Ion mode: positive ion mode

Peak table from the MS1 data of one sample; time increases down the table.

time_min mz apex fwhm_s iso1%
7.44 625.519 2.5e3 18 -
7.46 445.337 3.3e3 13 -
7.46 247.167 3.2e3 21 -
7.46 762.596 3.0e3 5 -
7.46 311.237 1.8e4 3 22
7.46 351.217 1.2e4 3 33
7.46 546.484 6.9e3 14 -
7.46 725.556 4.5e3 7 -
7.46 293.224 4.3e3 3 25
7.46 518.358 4.2e3 3 -
7.46 338.339 3.3e3 8 -
7.47 435.181 7.8e3 3 -
7.47 453.161 3.2e3 3 -
7.47 506.493 3.2e3 21 -
7.47 497.151 3.0e3 3 -
7.47 807.578 2.8e3 3 -
7.47 111.091 2.7e3 21 -
7.47 419.205 2.4e3 3 -
7.47 460.271 3.3e3 24 -
7.47 280.095 3.1e3 9 -
7.48 305.248 1.2e4 4 17
7.48 480.343 3.7e3 3 21
7.48 343.195 2.7e3 3 -
7.49 679.415 6.3e3 3 37
7.49 450.292 4.5e3 9 -
7.49 378.298 5.5e3 6 -
7.49 695.392 3.1e3 2 36
7.50 189.113 2.4e3 32 -
7.51 338.346 7.0e3 3 -
7.51 241.886 6.2e3 2 -
7.51 212.072 5.1e3 2 -
7.51 310.311 4.8e3 7 -
7.51 132.053 3.3e3 2 -
7.51 77.040 3.1e3 2 -
7.51 382.317 2.8e3 3 -
7.51 100.112 2.7e3 2 -
7.51 413.268 6.4e3 18 -
7.51 428.335 6.1e3 31 -
7.51 284.910 3.0e3 14 -
7.51 362.237 2.7e3 5 -
7.51 547.488 2.5e3 20 -
7.51 560.410 2.4e3 9 -
7.51 258.133 2.4e3 4 -
7.52 256.263 1.2e4 4 18
7.52 355.283 4.1e3 4 -
7.52 745.555 3.0e3 18 -
7.52 384.309 2.6e3 23 -
7.52 163.099 2.5e3 11 -
7.52 766.534 2.4e3 14 -
7.52 625.523 2.4e3 8 -
7.52 125.086 7.1e3 21 -
7.52 229.142 4.6e3 6 -
7.52 762.587 3.6e3 6 -
7.53 456.441 5.1e3 4 32
7.53 381.299 2.7e3 3 -
7.54 237.219 1.6e4 3 -
7.54 311.152 7.9e3 2 27
7.54 352.177 7.8e3 2 21
7.54 219.210 5.7e3 3 -
7.54 334.203 3.8e3 3 -
7.55 318.225 2.6e3 3 -
7.55 755.495 5.9e3 3 71
7.55 781.395 2.8e3 3 50
7.56 796.545 1.4e4 3 49
7.56 360.210 5.9e3 3 61
7.56 142.979 3.4e3 2 -
7.56 490.220 3.0e3 3 -
7.56 159.076 1.7e4 3 -
7.56 377.185 1.4e4 3 44
7.56 753.360 1.1e4 3 41
7.56 804.398 1.1e4 3 41
7.56 325.138 9.2e3 3 -
7.56 529.255 7.5e3 3 33
7.56 378.184 6.7e3 3 37
7.56 585.316 4.8e3 3 30
7.56 714.950 3.1e3 1 -
7.56 107.048 2.6e3 3 -
7.57 703.448 8.3e3 3 38
7.57 721.549 2.4e3 2 -
7.57 721.558 2.4e3 3 -
7.58 624.317 4.4e3 15 -
7.58 639.282 2.7e3 10 -
7.58 588.448 2.4e3 3 -
7.58 484.436 1.9e4 2 29
7.58 118.065 1.5e4 27 -
7.58 341.303 1.2e4 14 22
7.58 627.532 7.7e3 44 -
7.58 592.467 3.8e3 29 36
7.58 757.383 3.8e3 3 37
7.58 712.454 3.7e3 2 -
7.58 718.539 3.4e3 37 -
7.58 128.061 3.2e3 3 -
7.58 787.409 2.4e3 2 -
7.58 135.117 2.4e3 4 -
7.58 131.085 2.4e3 3 -
7.59 327.216 1.8e4 3 31
7.59 717.683 1.7e4 2 -
7.59 669.415 1.4e4 4 32
7.59 603.534 1.2e4 57 -
7.59 235.169 1.2e4 3 -
7.59 510.452 9.5e3 3 35
7.59 705.587 8.9e3 35 36
7.59 411.182 8.6e3 5 22
7.59 605.549 7.8e3 62 37
7.59 207.136 5.9e3 3 -
7.59 713.445 4.1e3 15 -
7.59 739.398 3.7e3 4 -
7.59 245.224 3.2e3 3 -
7.59 706.587 3.2e3 5 -
7.59 675.430 2.9e3 3 -
7.59 358.165 2.9e3 3 -
7.59 115.053 2.8e3 3 -
7.59 223.170 2.7e3 3 -
7.59 209.154 2.5e3 3 -
7.59 249.185 2.4e3 3 -
7.59 828.549 1.4e4 3 -
7.59 687.388 9.7e3 3 34
7.59 463.214 8.9e3 11 21
7.59 359.165 8.4e3 3 -
7.59 565.313 7.6e3 13 -
7.59 112.999 5.4e3 11 -
7.59 365.164 4.6e3 3 -
7.59 485.197 3.2e3 4 -
7.59 203.179 2.8e3 3 -
7.59 417.198 2.8e3 4 -
7.59 850.546 2.8e3 3 -
7.59 675.437 2.6e3 3 -
7.59 629.552 2.6e3 8 41
7.59 429.154 2.6e3 5 -
7.59 832.587 2.5e3 5 -
7.59 177.163 2.4e3 2 -
7.60 583.323 1.4e4 12 30
7.60 807.577 4.7e3 3 -
7.60 813.683 3.6e3 52 -
7.60 628.536 3.3e3 28 -
7.60 768.563 2.8e3 2 -
7.60 850.559 2.5e3 3 48
7.60 623.315 1.8e4 14 -
7.60 169.026 1.3e4 11 -
7.60 480.344 1.2e4 3 26
7.61 280.098 3.6e3 10 -
7.61 409.262 2.9e3 11 -
7.61 633.519 4.3e3 4 39
7.62 740.485 7.7e3 5 -
7.62 283.282 3.8e3 4 -
7.62 601.517 2.9e3 63 40
7.62 502.329 2.6e3 6 -
7.63 425.286 8.2e3 4 26
7.63 201.977 2.6e3 9 -
7.63 622.444 2.4e3 22 -
7.64 383.277 3.8e3 37 -
7.64 460.271 3.0e3 4 38
7.65 125.087 7.5e3 7 -
7.65 522.211 3.5e3 8 -
7.65 280.095 3.5e3 3 -
7.65 359.238 3.3e3 1 -
7.65 284.913 2.9e3 6 -
7.65 384.308 2.6e3 3 -
7.65 428.335 5.1e3 3 27
7.65 229.142 4.5e3 3 -
7.65 751.408 4.3e3 3 -
7.65 258.130 2.4e3 3 -
7.66 369.208 5.8e3 3 -
7.66 229.139 4.3e3 6 -
7.66 174.128 3.7e3 3 -
7.66 111.091 2.5e3 5 -
7.66 189.113 2.5e3 4 -
7.66 220.023 2.7e3 15 -
7.67 387.182 9.0e3 5 22
7.67 375.225 8.1e3 3 -
7.68 766.535 5.4e3 5 -
7.68 193.158 2.9e3 3 -
7.68 259.242 2.4e3 4 -
7.69 281.247 1.7e4 3 -
7.69 537.214 7.6e3 3 21
7.69 344.242 6.6e3 4 29
7.69 437.195 6.2e3 37 23
7.69 577.519 6.0e3 55 49
7.69 360.221 6.0e3 3 -
7.69 824.553 5.2e3 4 35
7.69 776.524 4.9e3 3 31
7.69 341.161 4.7e3 4 -
7.69 485.205 4.3e3 4 22
7.69 770.563 3.1e3 4 -
7.69 645.297 3.1e3 16 32
7.69 836.610 3.1e3 4 -
7.69 175.147 3.0e3 3 -
7.69 625.518 2.9e3 23 40
7.69 376.318 2.8e3 3 -
7.69 161.131 2.6e3 3 -
7.69 365.202 2.4e3 2 -
7.69 666.472 2.4e3 61 -
7.69 325.212 1.9e4 3 19
7.69 495.246 1.8e4 3 21
7.69 802.533 1.7e4 3 39
7.69 727.567 1.7e4 3 36
7.69 756.549 1.7e4 3 33
7.69 850.551 1.0e4 3 37
7.69 834.596 9.8e3 3 -
7.69 546.484 9.5e3 6 38
